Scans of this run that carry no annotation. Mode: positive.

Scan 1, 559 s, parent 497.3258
1. 106.9068 36
2. 116.1067 88
3. 119.0495 46
4. 121.0843 27
5. 123.0803 36
6. 130.0995 26
7. 140.1434 70
8. 167.0848 30
9. 180.0866 30
10. 186.0559 26
11. 227.9043 27
12. 245.1437 34
13. 309.2020 28
14. 361.1624 47
15. 379.2815 36
16. 383.2659 46
17. 384.2721 138
18. 385.2432 27
19. 392.3122 42
20. 410.2201 1000
21. 429.3993 27
22. 433.3188 34

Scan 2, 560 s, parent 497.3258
1. 253.2774 43
2. 308.7895 58
3. 384.4495 205
4. 385.4368 55
5. 409.3054 70
6. 410.4005 1000
7. 411.3940 52
8. 412.4961 40
9. 421.4384 43
10. 434.4735 53
11. 437.5191 170
12. 438.6622 66
13. 439.4807 125
14. 440.5254 50
15. 441.5089 73
16. 450.6676 44
17. 451.5327 51
18. 461.5338 57
19. 464.5150 43
20. 465.4559 106
21. 479.4645 357
22. 480.5379 188

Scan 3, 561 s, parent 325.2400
1. 233.2963 25
2. 251.2529 33
3. 279.3437 280
4. 280.2262 20
5. 307.3539 1000

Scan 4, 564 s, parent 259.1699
1. 93.1306 146
2. 135.1052 139
3. 137.1367 952
4. 149.1423 303
5. 163.1818 32
6. 165.1269 111
7. 173.1939 25
8. 175.1987 85
9. 185.1398 145
10. 187.2073 80
11. 189.2346 152
12. 199.1996 143
13. 201.1816 216
14. 202.1966 34
15. 203.1936 411
16. 213.2330 37
17. 215.2517 1000
18. 217.2491 942
19. 227.2774 26
20. 231.1789 247
21. 241.2576 791
22. 242.0918 76

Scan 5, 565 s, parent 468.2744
1. 320.3719 93
2. 366.3744 75
3. 376.1710 72
4. 377.4252 98
5. 378.3822 70
6. 379.4099 88
7. 384.4201 177
8. 395.4548 170
9. 404.7122 84
10. 405.4413 399
11. 409.4692 185
12. 410.4516 611
13. 411.5058 157
14. 423.4136 640
15. 424.1243 143
16. 432.5031 70
17. 433.4954 164
18. 434.4753 75
19. 449.5463 389
20. 450.4850 1000
21. 451.4331 570
22. 458.7911 67

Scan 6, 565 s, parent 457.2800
1. 410.4614 20
2. 411.4714 216
3. 412.3812 1000
4. 413.0182 109

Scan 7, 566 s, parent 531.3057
1. 156.1062 237
2. 283.3213 117
3. 376.3488 639
4. 387.3754 203
5. 390.3923 446
6. 399.4340 123
7. 415.4356 175
8. 430.5115 217
9. 439.2670 108
10. 455.4050 112
11. 467.4726 125
12. 468.4261 250
13. 471.3441 508
14. 473.4631 314
15. 475.1090 135
16. 485.3708 179
17. 486.4819 153
18. 495.4928 210
19. 499.4448 289
20. 512.4801 246
21. 513.4603 1000
22. 514.4874 255

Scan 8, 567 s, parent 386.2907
1. 255.2429 504
2. 255.9156 72
3. 321.7284 23
4. 323.2621 1000
5. 323.8773 77
6. 341.2534 429
7. 341.9192 37
8. 351.3992 29
9. 368.4479 73
10. 369.3712 77

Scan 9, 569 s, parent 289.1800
1. 109.1013 38
2. 121.1010 45
3. 125.0961 44
4. 135.0804 64
5. 137.0961 39
6. 149.0597 452
7. 167.1067 41
8. 171.1125 45
9. 177.1274 38
10. 187.1115 56
11. 189.0908 125
12. 201.1269 44
13. 215.1430 40
14. 229.1583 74
15. 231.1377 56
16. 233.1169 37
17. 243.1379 47
18. 243.1743 79
19. 271.1328 115
20. 271.1687 129
21. 271.2045 57
22. 289.1765 1000

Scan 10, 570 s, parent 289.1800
1. 123.1144 102
2. 135.1759 168
3. 149.1321 965
4. 163.2100 108
5. 165.2161 273
6. 167.2133 362
7. 171.1547 201
8. 179.2121 118
9. 189.1262 357
10. 191.2406 237
11. 205.2379 229
12. 215.1916 357
13. 231.1479 554
14. 232.2243 140
15. 233.2407 392
16. 243.2994 781
17. 247.2656 334
18. 248.1068 79
19. 253.3172 230
20. 257.3146 133
21. 259.3107 82
22. 261.2223 1000

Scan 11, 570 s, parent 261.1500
1. 135.1618 28
2. 139.1652 122
3. 149.1645 98
4. 161.1245 20
5. 179.2322 28
6. 187.2139 51
7. 189.2315 38
8. 203.2438 161
9. 215.2680 208
10. 219.2710 81
11. 233.2936 125
12. 243.3039 1000
13. 244.3044 24

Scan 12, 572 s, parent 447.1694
1. 147.1168 25
2. 161.0363 27
3. 259.0129 103
4. 335.0443 244
5. 391.1068 1000
6. 447.1694 74

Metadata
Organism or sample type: Homo sapiens
MS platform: LTQ Orbitrap Velos
Method: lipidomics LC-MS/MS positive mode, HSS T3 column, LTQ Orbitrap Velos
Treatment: icMERS-CoV infection
Material: primary human airway epithelial cells
Time: 36 h
Title: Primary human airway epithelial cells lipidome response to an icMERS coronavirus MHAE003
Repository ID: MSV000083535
